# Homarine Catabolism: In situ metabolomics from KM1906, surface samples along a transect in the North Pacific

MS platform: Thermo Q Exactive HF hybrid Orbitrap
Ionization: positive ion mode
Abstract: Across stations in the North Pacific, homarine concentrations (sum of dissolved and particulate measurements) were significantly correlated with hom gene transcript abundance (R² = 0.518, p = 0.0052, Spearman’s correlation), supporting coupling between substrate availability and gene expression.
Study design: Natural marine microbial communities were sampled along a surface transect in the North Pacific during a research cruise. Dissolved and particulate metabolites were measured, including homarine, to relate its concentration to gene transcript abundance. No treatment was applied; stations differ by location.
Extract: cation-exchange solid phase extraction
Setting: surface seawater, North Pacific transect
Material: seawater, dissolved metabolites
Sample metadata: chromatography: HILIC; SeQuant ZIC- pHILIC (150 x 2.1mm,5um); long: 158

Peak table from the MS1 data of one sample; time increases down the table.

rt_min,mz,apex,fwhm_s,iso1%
3.51,168.946,1.6e4,42,-
3.51,142.004,1.5e4,16,-
3.53,133.064,2.2e4,57,-
3.54,209.154,1.6e4,6,-
3.54,135.055,1.5e4,24,-
3.56,256.059,1.8e4,29,-
3.56,140.011,1.6e4,8,-
3.57,150.113,3.0e4,18,-
3.57,227.212,1.7e4,55,-
3.59,72.045,1.4e4,15,-
3.60,121.101,1.6e4,28,-
3.62,273.976,1.8e4,10,-
3.62,255.075,1.7e4,22,-
3.62,168.123,1.6e4,12,-
3.62,249.185,1.5e4,32,-
3.62,97.992,1.5e4,19,-
3.62,138.091,1.5e4,20,-
3.62,104.107,1.5e4,42,-
3.62,240.232,1.5e4,25,-
3.63,340.348,1.8e4,32,-
3.63,200.968,1.7e4,80,-
3.63,194.997,1.7e4,116,-
3.63,115.076,1.7e4,20,-
3.63,268.154,1.6e4,30,-
3.63,239.149,1.4e4,15,-
3.65,65.027,1.5e4,53,-
3.65,185.173,1.4e4,10,-
3.68,315.002,2.3e4,12,-
3.68,278.211,1.7e4,45,-
3.70,93.070,1.6e4,9,-
3.71,350.327,1.5e4,15,-
3.71,173.128,1.4e4,13,-
3.73,127.050,2.1e4,30,-
3.75,98.061,5.3e4,29,-
3.75,198.128,2.7e4,263,-
3.75,85.051,1.5e4,13,-
3.75,198.149,1.5e4,21,-
3.75,271.166,1.4e4,15,-
3.76,121.040,2.4e4,7,-
3.76,356.280,1.7e4,61,-
3.76,81.070,1.4e4,16,-
3.78,183.102,1.6e4,30,-
3.78,134.097,1.5e4,47,-
3.78,171.102,1.5e4,8,-
3.78,342.202,1.4e4,9,-
3.80,230.175,1.7e4,16,-
3.81,340.268,6.9e4,130,-
3.81,117.041,2.2e4,17,-
3.81,106.066,2.2e4,18,-
3.81,213.065,2.0e4,26,-
3.81,202.032,1.9e4,20,-
3.81,402.885,1.5e4,6,-
3.81,166.086,1.4e4,12,-
3.83,313.996,5.8e4,52,-
3.83,159.999,4.0e4,20,-
3.83,209.013,2.5e4,76,-
3.83,306.181,1.4e4,25,-
3.83,191.128,1.4e4,29,-
3.84,146.081,1.7e4,56,-
3.84,497.970,1.5e4,6,-
3.86,110.060,5.7e4,28,-
3.86,150.027,3.3e4,52,-
3.86,73.040,1.6e4,13,-
3.89,80.948,1.5e4,25,-
3.89,263.042,1.5e4,8,-
3.90,396.916,3.8e4,74,-
3.90,258.279,1.8e4,25,-
3.92,230.248,6.0e4,241,-
3.92,182.118,2.6e4,12,-
3.92,533.281,1.5e4,14,-
3.93,130.065,1.6e4,61,-
3.93,316.188,1.5e4,29,-
3.93,150.128,1.5e4,28,-
3.93,104.037,1.4e4,44,-
3.93,127.112,1.4e4,32,-
3.97,118.123,7.1e4,36,-
3.98,142.004,1.9e4,101,-
3.98,521.359,1.7e4,26,-
3.98,275.277,1.5e4,10,-
4.00,316.285,1.6e4,92,-
4.00,202.217,1.4e4,8,-
4.02,394.353,1.9e4,61,-
4.02,460.270,1.8e4,78,-
4.02,438.379,1.6e4,26,-
4.02,482.405,1.5e4,19,-
4.02,169.086,1.4e4,26,-
4.03,383.114,1.6e4,20,-
4.05,132.077,5.7e4,26,-
4.05,338.056,3.8e4,13,-
4.05,126.066,1.7e4,10,-
4.05,163.050,1.5e4,8,-
4.06,289.248,2.0e4,155,-
4.06,117.066,1.8e4,39,-
4.09,493.327,2.2e4,141,-
4.09,251.223,1.4e4,37,-
4.11,227.305,1.8e4,43,-
4.11,432.238,1.8e4,46,-
4.11,255.075,1.7e4,26,-
4.12,96.056,3.4e4,17,-
4.12,227.212,1.5e4,27,-
